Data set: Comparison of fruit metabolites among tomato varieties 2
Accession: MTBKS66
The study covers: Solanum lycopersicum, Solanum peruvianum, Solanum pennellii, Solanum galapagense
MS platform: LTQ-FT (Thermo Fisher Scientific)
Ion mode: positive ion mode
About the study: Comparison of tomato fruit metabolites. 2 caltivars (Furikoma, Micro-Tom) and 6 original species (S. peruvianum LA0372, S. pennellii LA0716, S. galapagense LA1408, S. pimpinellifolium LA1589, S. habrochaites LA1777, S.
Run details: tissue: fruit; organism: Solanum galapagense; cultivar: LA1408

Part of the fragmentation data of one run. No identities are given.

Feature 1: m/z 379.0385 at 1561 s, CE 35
| m/z | rel. int. |
|---|---|
| 310.9731 | 100 |
| 310.0467 | 40 |

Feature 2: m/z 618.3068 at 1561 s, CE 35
| m/z | rel. int. |
|---|---|
| 600.1863 | 5 |
| 489.1857 | 26 |
| 471.1925 | 100 |
| 453.2874 | 26 |
| 386.1611 | 8 |
| 368.2837 | 4 |
| 299.2502 | 7 |
| 285.1447 | 5 |
| 274.1081 | 3 |

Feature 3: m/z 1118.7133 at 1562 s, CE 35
| m/z | rel. int. |
|---|---|
| 662.7798 | 100 |
| 648.0001 | 35 |
| 528.1899 | 20 |

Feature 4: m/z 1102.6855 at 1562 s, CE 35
| m/z | rel. int. |
|---|---|
| 1084.5670 | 43 |
| 1074.3929 | 4 |
| 1044.4878 | 15 |
| 1043.8875 | 4 |
| 989.5063 | 4 |
| 971.5306 | 3 |
| 893.3435 | 6 |
| 892.3586 | 6 |
| 891.6973 | 5 |
| 873.5345 | 3 |
| 860.3182 | 5 |
| 666.2819 | 100 |
| 665.2218 | 49 |
| 648.2986 | 24 |
| 647.2913 | 19 |
| 632.3564 | 6 |
| 608.4141 | 11 |
| 607.4501 | 6 |
| 514.4048 | 4 |
| 505.5548 | 3 |
| 504.0407 | 4 |
| 487.2953 | 6 |
| 486.2138 | 11 |
| 485.2694 | 12 |
| 391.3204 | 5 |
| 373.2416 | 3 |
| 339.4126 | 3 |

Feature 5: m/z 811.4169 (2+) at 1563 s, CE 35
| m/z | rel. int. |
|---|---|
| 1222.5168 | 6 |
| 1166.5632 | 4 |
| 1165.5553 | 18 |
| 1164.5068 | 8 |
| 1066.4570 | 9 |
| 995.4551 | 4 |
| 802.0987 | 4 |
| 793.4889 | 9 |
| 789.0814 | 6 |
| 788.3374 | 14 |
| 738.0264 | 4 |
| 736.9819 | 100 |
| 736.3259 | 12 |
| 728.5341 | 3 |
| 727.7322 | 4 |
| 722.9142 | 18 |
| 680.4692 | 43 |
| 679.8234 | 12 |
| 666.9068 | 4 |
| 666.2894 | 11 |

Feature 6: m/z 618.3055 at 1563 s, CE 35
| m/z | rel. int. |
|---|---|
| 600.2455 | 5 |
| 489.2241 | 25 |
| 471.2180 | 100 |
| 453.3275 | 25 |
| 386.1894 | 7 |
| 368.2254 | 4 |
| 299.1632 | 8 |
| 285.2653 | 6 |
| 274.2043 | 4 |

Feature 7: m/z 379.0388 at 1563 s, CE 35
| m/z | rel. int. |
|---|---|
| 310.9410 | 100 |
| 309.9135 | 29 |

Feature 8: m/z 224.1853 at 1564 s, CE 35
| m/z | rel. int. |
|---|---|
| 215.1596 | 6 |
| 208.1638 | 41 |
| 207.1178 | 100 |
| 206.0869 | 6 |
| 198.9190 | 4 |
| 196.9195 | 7 |
| 196.0473 | 5 |
| 182.9510 | 23 |

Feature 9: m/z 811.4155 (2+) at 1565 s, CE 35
| m/z | rel. int. |
|---|---|
| 1359.5056 | 3 |
| 1223.5284 | 3 |
| 1222.5923 | 9 |
| 1166.4816 | 6 |
| 1165.5082 | 19 |
| 1164.4858 | 10 |
| 1066.5178 | 9 |
| 1065.4685 | 4 |
| 995.4149 | 4 |
| 802.0305 | 4 |
| 793.6210 | 9 |
| 788.5121 | 24 |
| 737.5616 | 32 |
| 736.8353 | 100 |
| 728.0659 | 5 |
| 722.9080 | 16 |
| 681.4462 | 3 |
| 680.3505 | 57 |
| 666.9665 | 5 |
| 666.2148 | 14 |

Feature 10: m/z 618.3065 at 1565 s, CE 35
| m/z | rel. int. |
|---|---|
| 600.1825 | 6 |
| 489.2318 | 25 |
| 471.2023 | 100 |
| 453.2516 | 26 |
| 386.2125 | 6 |
| 368.2056 | 3 |
| 299.1744 | 7 |
| 285.1318 | 5 |

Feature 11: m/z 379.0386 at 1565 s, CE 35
| m/z | rel. int. |
|---|---|
| 310.9674 | 100 |
| 309.9584 | 32 |

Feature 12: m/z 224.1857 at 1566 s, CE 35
| m/z | rel. int. |
|---|---|
| 208.0926 | 34 |
| 207.1022 | 100 |
| 206.0514 | 8 |
| 201.0607 | 3 |
| 197.0883 | 8 |
| 196.1807 | 9 |
| 195.0786 | 4 |
| 193.1646 | 6 |
| 182.9342 | 19 |
| 179.1409 | 3 |
| 178.1029 | 6 |
| 161.0914 | 5 |
| 153.0351 | 4 |

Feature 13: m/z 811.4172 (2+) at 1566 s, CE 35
| m/z | rel. int. |
|---|---|
| 1222.5200 | 6 |
| 1166.5503 | 5 |
| 1165.5269 | 15 |
| 1164.5002 | 7 |
| 1066.5681 | 6 |
| 995.4682 | 3 |
| 793.6854 | 6 |
| 788.9944 | 8 |
| 788.2886 | 13 |
| 737.9193 | 4 |
| 736.9207 | 100 |
| 728.6356 | 3 |
| 723.5555 | 4 |
| 722.8555 | 12 |
| 680.4911 | 41 |
| 679.8206 | 7 |
| 666.2532 | 12 |

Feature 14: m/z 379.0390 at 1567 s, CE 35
| m/z | rel. int. |
|---|---|
| 310.9447 | 100 |
| 309.9684 | 30 |

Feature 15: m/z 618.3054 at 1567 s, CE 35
| m/z | rel. int. |
|---|---|
| 600.3005 | 6 |
| 489.2187 | 23 |
| 471.2308 | 100 |
| 453.2436 | 29 |
| 386.2451 | 6 |
| 368.3480 | 3 |
| 299.1839 | 7 |
| 285.1377 | 6 |

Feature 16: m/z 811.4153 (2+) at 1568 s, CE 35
| m/z | rel. int. |
|---|---|
| 1222.5170 | 8 |
| 1221.4724 | 3 |
| 1166.5251 | 6 |
| 1165.5272 | 19 |
| 1164.5337 | 9 |
| 1066.4363 | 7 |
| 1065.4857 | 4 |
| 995.5692 | 4 |
| 994.3787 | 3 |
| 802.0278 | 4 |
| 794.0797 | 9 |
| 793.2310 | 5 |
| 788.5342 | 23 |
| 737.9390 | 5 |
| 737.0456 | 100 |
| 736.4216 | 20 |
| 728.0681 | 7 |
| 722.9701 | 15 |
| 680.4954 | 51 |
| 679.8121 | 9 |
| 666.5319 | 16 |

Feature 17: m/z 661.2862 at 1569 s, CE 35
| m/z | rel. int. |
|---|---|
| 643.1586 | 100 |
| 629.2685 | 29 |
| 611.1489 | 68 |
| 520.1148 | 4 |
| 488.1725 | 5 |

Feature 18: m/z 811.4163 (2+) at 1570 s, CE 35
| m/z | rel. int. |
|---|---|
| 1222.6631 | 5 |
| 1166.4667 | 4 |
| 1165.5244 | 14 |
| 1164.5936 | 8 |
| 1066.4800 | 7 |
| 995.4350 | 3 |
| 802.1680 | 4 |
| 793.9285 | 7 |
| 789.0112 | 7 |
| 788.3931 | 15 |
| 736.9978 | 100 |
| 723.4826 | 4 |
| 722.7930 | 9 |
| 680.6013 | 39 |
| 679.9417 | 9 |
| 666.5667 | 11 |
| 665.7326 | 4 |

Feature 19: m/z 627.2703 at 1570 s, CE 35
| m/z | rel. int. |
|---|---|
| 609.2277 | 19 |
| 608.2554 | 12 |
| 415.2647 | 4 |
| 414.3994 | 10 |
| 396.1372 | 3 |
| 314.2728 | 100 |
| 177.1520 | 6 |

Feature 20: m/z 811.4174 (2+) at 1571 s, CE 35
| m/z | rel. int. |
|---|---|
| 1222.6117 | 8 |
| 1221.7385 | 5 |
| 1166.4967 | 7 |
| 1165.4935 | 14 |
| 1164.5278 | 8 |
| 1066.5251 | 7 |
| 1065.5953 | 5 |
| 802.1376 | 5 |
| 794.5672 | 3 |
| 793.7549 | 8 |
| 789.0199 | 8 |
| 788.3408 | 16 |
| 737.8731 | 4 |
| 737.0516 | 100 |
| 736.4302 | 23 |
| 728.5279 | 4 |
| 727.7685 | 4 |
| 723.4147 | 4 |
| 722.8008 | 12 |
| 681.0661 | 13 |
| 680.2388 | 40 |
| 667.0182 | 4 |
| 666.1850 | 12 |

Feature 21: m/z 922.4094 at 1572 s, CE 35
| m/z | rel. int. |
|---|---|
| 890.2289 | 10 |
| 878.3443 | 74 |
| 858.3734 | 9 |
| 853.1281 | 7 |
| 810.3925 | 100 |
| 797.3486 | 14 |
| 791.4229 | 30 |
| 790.0648 | 47 |
| 769.8754 | 20 |
| 760.7627 | 22 |
| 753.6491 | 29 |
| 702.4343 | 17 |
| 679.2237 | 17 |
| 678.0298 | 16 |
| 674.3464 | 10 |
| 625.1434 | 20 |
| 608.3983 | 33 |
| 598.3107 | 8 |
| 592.7134 | 21 |
| 527.3833 | 25 |
| 509.3136 | 25 |
| 449.2262 | 15 |

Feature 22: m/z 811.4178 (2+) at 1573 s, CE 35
| m/z | rel. int. |
|---|---|
| 1223.6741 | 3 |
| 1222.5682 | 6 |
| 1166.6417 | 5 |
| 1165.4783 | 15 |
| 1164.4133 | 6 |
| 1066.4290 | 9 |
| 1065.3264 | 3 |
| 994.7073 | 3 |
| 793.8314 | 6 |
| 788.5121 | 20 |
| 737.9051 | 5 |
| 736.9042 | 100 |
| 728.1312 | 3 |
| 723.5970 | 5 |
| 722.7935 | 10 |
| 680.5131 | 45 |
| 679.8255 | 7 |
| 666.2944 | 9 |

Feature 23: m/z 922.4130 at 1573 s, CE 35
| m/z | rel. int. |
|---|---|
| 905.3953 | 60 |
| 886.9210 | 38 |
| 873.2101 | 64 |
| 824.3146 | 37 |
| 811.3964 | 12 |
| 806.2109 | 100 |
| 796.9019 | 24 |
| 790.1583 | 99 |
| 766.4550 | 9 |
| 743.7040 | 26 |
| 656.0983 | 28 |
| 609.2095 | 11 |
| 608.3765 | 13 |
| 567.2111 | 10 |
| 553.0490 | 36 |
| 349.3344 | 35 |

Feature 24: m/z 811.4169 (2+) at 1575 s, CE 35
| m/z | rel. int. |
|---|---|
| 1222.5525 | 9 |
| 1166.4911 | 4 |
| 1165.4857 | 15 |
| 1164.6105 | 8 |
| 1066.4517 | 7 |
| 1065.4648 | 3 |
| 793.6530 | 7 |
| 788.4847 | 20 |
| 737.9874 | 6 |
| 736.9528 | 100 |
| 723.1094 | 10 |
| 680.9473 | 12 |
| 680.2481 | 39 |
| 666.5107 | 12 |

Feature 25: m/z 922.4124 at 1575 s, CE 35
| m/z | rel. int. |
|---|---|
| 904.0628 | 48 |
| 892.3667 | 32 |
| 880.3648 | 49 |
| 836.5182 | 14 |
| 811.5557 | 9 |
| 802.4871 | 56 |
| 790.9716 | 58 |
| 789.9286 | 91 |
| 769.9919 | 22 |
| 760.7703 | 30 |
| 679.0320 | 32 |
| 678.0427 | 100 |
| 676.2917 | 5 |
| 651.1397 | 58 |
| 614.7936 | 15 |
| 598.1751 | 32 |
| 565.6083 | 59 |
| 544.0652 | 14 |
| 488.3387 | 8 |
| 430.8956 | 17 |
| 306.2169 | 23 |

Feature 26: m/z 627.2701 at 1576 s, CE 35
| m/z | rel. int. |
|---|---|
| 610.2151 | 7 |
| 609.3104 | 100 |
| 600.1958 | 11 |
| 597.0513 | 7 |
| 595.1404 | 9 |
| 583.1498 | 6 |
| 574.7339 | 6 |
| 567.1527 | 8 |
| 546.6848 | 5 |
| 537.8994 | 17 |
| 464.2280 | 8 |
| 462.4128 | 15 |
| 452.1612 | 5 |
| 448.2767 | 6 |
| 430.1914 | 5 |
| 419.1255 | 8 |
| 415.3414 | 26 |
| 414.6771 | 33 |
| 413.2493 | 8 |
| 399.3967 | 7 |
| 397.4117 | 15 |
| 396.3204 | 9 |
| 386.4174 | 7 |
| 383.1812 | 5 |
| 366.3375 | 16 |
| 361.4431 | 6 |
| 349.1896 | 5 |
| 314.2742 | 96 |

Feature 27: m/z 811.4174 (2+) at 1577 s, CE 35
| m/z | rel. int. |
|---|---|
| 1222.5244 | 9 |
| 1166.5618 | 5 |
| 1165.5397 | 15 |
| 1164.5784 | 7 |
| 1066.4780 | 5 |
| 1065.5043 | 3 |
| 801.9955 | 4 |
| 793.6563 | 11 |
| 789.0967 | 6 |
| 788.3913 | 14 |
| 737.8680 | 5 |
| 736.8976 | 100 |
| 728.0376 | 7 |
| 723.6310 | 3 |
| 722.8113 | 11 |
| 680.3925 | 53 |
| 666.9268 | 3 |
| 666.1878 | 9 |

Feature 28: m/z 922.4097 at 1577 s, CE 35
| m/z | rel. int. |
|---|---|
| 904.6212 | 51 |
| 892.3860 | 11 |
| 886.3304 | 29 |
| 878.5434 | 12 |
| 860.3745 | 15 |
| 838.3566 | 10 |
| 823.8958 | 26 |
| 820.1772 | 65 |
| 817.5666 | 34 |
| 790.6261 | 5 |
| 789.6612 | 100 |
| 776.1965 | 31 |
| 769.5057 | 36 |
| 760.5342 | 4 |
| 742.4221 | 9 |
| 694.4089 | 12 |
| 677.8757 | 7 |
| 674.0930 | 25 |
| 651.8183 | 36 |
| 614.3138 | 8 |
| 567.2601 | 14 |
| 562.1050 | 31 |
| 546.0767 | 14 |
| 536.0463 | 16 |
| 506.2076 | 11 |
| 437.3519 | 14 |
| 342.1133 | 7 |

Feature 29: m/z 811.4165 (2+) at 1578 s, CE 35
| m/z | rel. int. |
|---|---|
| 1222.4958 | 9 |
| 1221.4336 | 4 |
| 1166.6068 | 5 |
| 1165.5441 | 20 |
| 1164.5232 | 10 |
| 1066.4260 | 6 |
| 1065.4177 | 4 |
| 995.4252 | 3 |
| 994.4697 | 3 |
| 802.1360 | 4 |
| 794.5456 | 4 |
| 793.6276 | 11 |
| 789.0220 | 8 |
| 788.3347 | 16 |
| 737.4912 | 35 |
| 736.7599 | 100 |
| 728.1316 | 6 |
| 722.9502 | 16 |
| 680.9882 | 16 |
| 680.2553 | 53 |
| 666.9072 | 4 |
| 666.2742 | 15 |

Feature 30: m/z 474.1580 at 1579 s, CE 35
| m/z | rel. int. |
|---|---|
| 353.1353 | 100 |

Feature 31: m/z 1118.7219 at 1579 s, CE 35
| m/z | rel. int. |
|---|---|
| 1100.0098 | 39 |
| 1074.4225 | 70 |
| 979.0684 | 100 |
| 957.7107 | 73 |
| 876.6306 | 36 |
| 610.0275 | 46 |
| 552.0020 | 17 |

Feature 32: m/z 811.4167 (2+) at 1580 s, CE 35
| m/z | rel. int. |
|---|---|
| 1222.5356 | 7 |
| 1221.6176 | 4 |
| 1166.5820 | 5 |
| 1165.5234 | 20 |
| 1164.4822 | 9 |
| 1067.4828 | 3 |
| 1066.4592 | 8 |
| 1065.4884 | 5 |
| 995.5359 | 5 |
| 802.0232 | 3 |
| 794.4188 | 4 |
| 793.5522 | 11 |
| 788.6030 | 23 |
| 737.9373 | 6 |
| 737.1211 | 100 |
| 736.5182 | 30 |
| 728.0239 | 4 |
| 723.0294 | 15 |
| 722.3644 | 4 |
| 681.4522 | 3 |
| 680.5146 | 44 |
| 679.9022 | 15 |
| 666.4126 | 13 |

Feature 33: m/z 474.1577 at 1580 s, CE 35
| m/z | rel. int. |
|---|---|
| 353.1007 | 100 |

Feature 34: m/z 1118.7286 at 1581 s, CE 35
| m/z | rel. int. |
|---|---|
| 1100.7258 | 50 |
| 1058.9291 | 100 |

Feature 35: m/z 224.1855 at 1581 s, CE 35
| m/z | rel. int. |
|---|---|
| 215.1805 | 3 |
| 210.1537 | 3 |
| 208.0422 | 48 |
| 207.0732 | 100 |
| 206.0944 | 8 |
| 197.0278 | 4 |
| 196.0445 | 7 |
| 192.8976 | 6 |
| 188.1275 | 5 |
| 187.0228 | 5 |
| 183.0389 | 37 |
| 178.1419 | 5 |

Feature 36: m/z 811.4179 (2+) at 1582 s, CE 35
| m/z | rel. int. |
|---|---|
| 1222.5607 | 9 |
| 1221.6592 | 5 |
| 1166.6237 | 5 |
| 1165.5542 | 20 |
| 1164.5447 | 10 |
| 1066.5326 | 7 |
| 1065.6677 | 5 |
| 995.4497 | 5 |
| 802.1092 | 5 |
| 793.6937 | 11 |
| 788.5464 | 26 |
| 737.4620 | 37 |
| 736.7772 | 100 |
| 728.3696 | 4 |
| 727.7503 | 4 |
| 723.7110 | 4 |
| 722.8576 | 18 |
| 681.0118 | 15 |
| 680.2183 | 53 |
| 666.3466 | 17 |
| 308.2126 | 3 |

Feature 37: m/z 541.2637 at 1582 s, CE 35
| m/z | rel. int. |
|---|---|
| 533.7525 | 5 |
| 525.6987 | 47 |
| 524.6483 | 7 |
| 509.7172 | 82 |
| 498.0714 | 32 |
| 497.4648 | 7 |
| 492.1463 | 4 |
| 491.2956 | 100 |
| 489.1769 | 3 |
| 483.6682 | 5 |
| 482.1464 | 6 |
| 474.9643 | 5 |
| 456.3409 | 11 |
| 453.7880 | 10 |
| 405.3906 | 3 |
| 404.7083 | 8 |

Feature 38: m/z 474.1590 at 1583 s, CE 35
| m/z | rel. int. |
|---|---|
| 353.1224 | 100 |
| 233.1990 | 3 |

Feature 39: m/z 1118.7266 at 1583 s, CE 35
| m/z | rel. int. |
|---|---|
| 1069.8513 | 11 |
| 1056.3383 | 100 |
| 1032.5920 | 36 |
| 961.5878 | 37 |
| 956.7211 | 49 |
| 920.5206 | 47 |
| 908.1348 | 33 |
| 877.4672 | 91 |
| 824.2380 | 68 |
| 668.3607 | 28 |

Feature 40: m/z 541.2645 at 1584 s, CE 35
| m/z | rel. int. |
|---|---|
| 533.5534 | 3 |
| 529.2990 | 5 |
| 525.7820 | 38 |
| 524.9974 | 9 |
| 519.5500 | 4 |
| 510.7905 | 5 |
| 509.7589 | 54 |
| 497.8688 | 47 |
| 491.4615 | 100 |
| 490.7999 | 7 |
| 489.3517 | 5 |
| 484.1122 | 4 |
| 482.0986 | 8 |
| 474.9291 | 5 |
| 456.2881 | 7 |
| 404.9697 | 10 |

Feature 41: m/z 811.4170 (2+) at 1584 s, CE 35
| m/z | rel. int. |
|---|---|
| 1222.6031 | 9 |
| 1166.4451 | 7 |
| 1165.5347 | 19 |
| 1164.4816 | 8 |
| 1066.5719 | 6 |
| 1065.6270 | 5 |
| 802.1008 | 6 |
| 794.4851 | 3 |
| 793.6918 | 11 |
| 788.4559 | 21 |
| 737.5670 | 41 |
| 736.7638 | 100 |
| 728.6479 | 4 |
| 727.8547 | 6 |
| 722.8333 | 13 |
| 680.9587 | 16 |
| 680.2755 | 47 |
| 666.9922 | 5 |
| 666.2114 | 16 |
| 308.3537 | 3 |

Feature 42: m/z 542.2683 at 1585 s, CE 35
| m/z | rel. int. |
|---|---|
| 534.4011 | 12 |
| 530.0269 | 18 |
| 528.4830 | 11 |
| 526.5654 | 80 |
| 525.2264 | 16 |
| 524.1194 | 27 |
| 512.1607 | 17 |
| 511.0523 | 68 |
| 510.2084 | 40 |
| 506.5043 | 26 |
| 505.1170 | 18 |
| 503.5777 | 13 |
| 498.8397 | 23 |
| 497.9926 | 28 |
| 495.3015 | 16 |
| 492.3197 | 100 |
| 483.8900 | 30 |
| 483.1404 | 35 |
| 475.2643 | 12 |
| 456.1654 | 11 |
| 407.9576 | 11 |
| 359.3026 | 20 |
| 349.2963 | 12 |
| 345.1051 | 27 |
| 314.3243 | 16 |
| 294.3448 | 18 |
| 275.0330 | 11 |
| 186.1846 | 14 |

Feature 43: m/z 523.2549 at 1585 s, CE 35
| m/z | rel. int. |
|---|---|
| 514.5684 | 7 |
| 506.1882 | 3 |
| 505.1494 | 21 |
| 504.1024 | 4 |
| 494.8616 | 3 |
| 487.2064 | 19 |
| 479.3130 | 11 |
| 468.8467 | 3 |
| 461.1109 | 10 |
| 443.1827 | 16 |
| 435.2218 | 4 |
| 394.9316 | 3 |
| 383.4474 | 6 |
| 365.1639 | 5 |
| 323.1975 | 4 |
| 314.7064 | 4 |
| 299.1592 | 3 |
| 297.3674 | 6 |
| 287.2277 | 3 |
| 275.2177 | 100 |
| 259.1554 | 4 |
| 257.0847 | 21 |
| 217.0638 | 4 |
| 191.1445 | 4 |

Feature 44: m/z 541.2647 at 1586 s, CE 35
| m/z | rel. int. |
|---|---|
| 533.3595 | 5 |
| 529.0209 | 4 |
| 525.7125 | 45 |
| 524.9427 | 7 |
| 522.6454 | 3 |
| 519.8498 | 3 |
| 510.6784 | 5 |
| 509.7019 | 71 |
| 498.4086 | 8 |
| 497.6972 | 16 |
| 492.2606 | 3 |
| 491.3301 | 100 |
| 483.7798 | 7 |
| 482.1279 | 16 |
| 474.8825 | 4 |
| 456.1382 | 9 |
| 453.8902 | 4 |
| 406.9404 | 4 |
| 404.8432 | 4 |

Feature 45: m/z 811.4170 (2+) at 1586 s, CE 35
| m/z | rel. int. |
|---|---|
| 1222.5157 | 7 |
| 1221.5443 | 3 |
| 1166.5182 | 6 |
| 1165.5032 | 18 |
| 1164.4974 | 10 |
| 1066.4813 | 8 |
| 1065.4542 | 5 |
| 995.4586 | 3 |
| 793.6414 | 14 |
| 789.0012 | 7 |
| 788.3267 | 19 |
| 737.4769 | 31 |
| 736.7444 | 100 |
| 727.9816 | 5 |
| 723.5241 | 4 |
| 722.7658 | 11 |
| 680.9901 | 16 |
| 680.2355 | 57 |
| 667.0401 | 4 |
| 666.1965 | 17 |
| 308.3148 | 3 |

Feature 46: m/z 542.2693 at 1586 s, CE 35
| m/z | rel. int. |
|---|---|
| 530.2825 | 7 |
| 527.0295 | 8 |
| 526.3233 | 100 |
| 524.0512 | 28 |
| 518.9713 | 10 |
| 511.4326 | 21 |
| 510.5993 | 37 |
| 504.8272 | 30 |
| 498.9939 | 48 |
| 498.0825 | 26 |
| 496.6619 | 7 |
| 494.4603 | 12 |
| 493.4761 | 6 |
| 491.7376 | 88 |
| 488.3126 | 12 |
| 483.6749 | 7 |
| 482.6970 | 37 |
| 470.3765 | 18 |
| 462.1312 | 15 |
| 457.2521 | 13 |
| 426.5060 | 8 |
| 408.2527 | 18 |
| 406.4813 | 10 |
| 383.0460 | 8 |
| 376.9735 | 14 |
| 294.3347 | 19 |
| 260.2037 | 11 |
| 201.1761 | 11 |

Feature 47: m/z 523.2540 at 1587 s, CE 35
| m/z | rel. int. |
|---|---|
| 505.7104 | 5 |
| 505.0159 | 43 |
| 487.2270 | 9 |
| 483.9075 | 9 |
| 479.2225 | 10 |
| 475.7136 | 4 |
| 466.5212 | 7 |
| 461.2090 | 12 |
| 443.0923 | 5 |
| 409.8910 | 3 |
| 404.2921 | 5 |
| 361.2868 | 7 |
| 317.3078 | 6 |
| 313.0483 | 5 |
| 309.1602 | 3 |
| 275.2118 | 100 |
| 257.2410 | 4 |
| 222.1009 | 3 |
| 219.1215 | 3 |
| 211.1781 | 3 |
| 201.2386 | 10 |
| 192.9576 | 4 |
| 173.1863 | 5 |

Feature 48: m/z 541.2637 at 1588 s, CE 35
| m/z | rel. int. |
|---|---|
| 529.2393 | 6 |
| 525.8060 | 53 |
| 509.6779 | 64 |
| 497.9008 | 24 |
| 491.3658 | 100 |
| 481.9922 | 9 |
| 474.9106 | 4 |
| 456.2634 | 10 |
| 453.6866 | 6 |
| 404.9976 | 9 |

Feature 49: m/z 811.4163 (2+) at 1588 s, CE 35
| m/z | rel. int. |
|---|---|
| 1223.5785 | 4 |
| 1222.5869 | 11 |
| 1221.5186 | 3 |
| 1166.5824 | 9 |
| 1165.5188 | 18 |
| 1164.4189 | 12 |
| 1066.4963 | 9 |
| 1065.4456 | 5 |
| 995.4517 | 4 |
| 801.8610 | 3 |
| 793.6575 | 15 |
| 789.4149 | 3 |
| 788.4584 | 22 |
| 738.0515 | 5 |
| 737.4078 | 28 |
| 736.7787 | 100 |
| 727.9556 | 8 |
| 723.4924 | 8 |
| 722.7921 | 13 |
| 680.9333 | 13 |
| 680.1918 | 53 |
| 666.9786 | 9 |
| 666.2025 | 14 |
| 308.2194 | 4 |

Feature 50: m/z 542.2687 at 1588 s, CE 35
| m/z | rel. int. |
|---|---|
| 533.9562 | 24 |
| 532.7999 | 12 |
| 531.4256 | 6 |
| 530.3171 | 7 |
| 527.1009 | 19 |
| 526.4178 | 34 |
| 525.2374 | 5 |
| 524.1413 | 5 |
| 511.4355 | 15 |
| 510.5237 | 99 |
| 505.3796 | 7 |
| 504.6159 | 6 |
| 498.6010 | 14 |
| 497.7296 | 7 |
| 492.7375 | 19 |
| 491.8530 | 100 |
| 484.3160 | 9 |
| 483.2798 | 5 |
| 482.3831 | 9 |
| 476.4190 | 8 |
| 462.1467 | 6 |
| 458.4884 | 6 |
| 454.8882 | 15 |
| 400.1332 | 5 |
| 374.1138 | 5 |
| 306.3434 | 5 |
| 227.8230 | 4 |
| 200.1180 | 5 |

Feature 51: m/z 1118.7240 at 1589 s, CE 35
| m/z | rel. int. |
|---|---|
| 1109.8083 | 34 |
| 900.3552 | 10 |
| 836.3909 | 20 |
| 777.5255 | 40 |
| 713.5780 | 100 |
| 553.3837 | 36 |
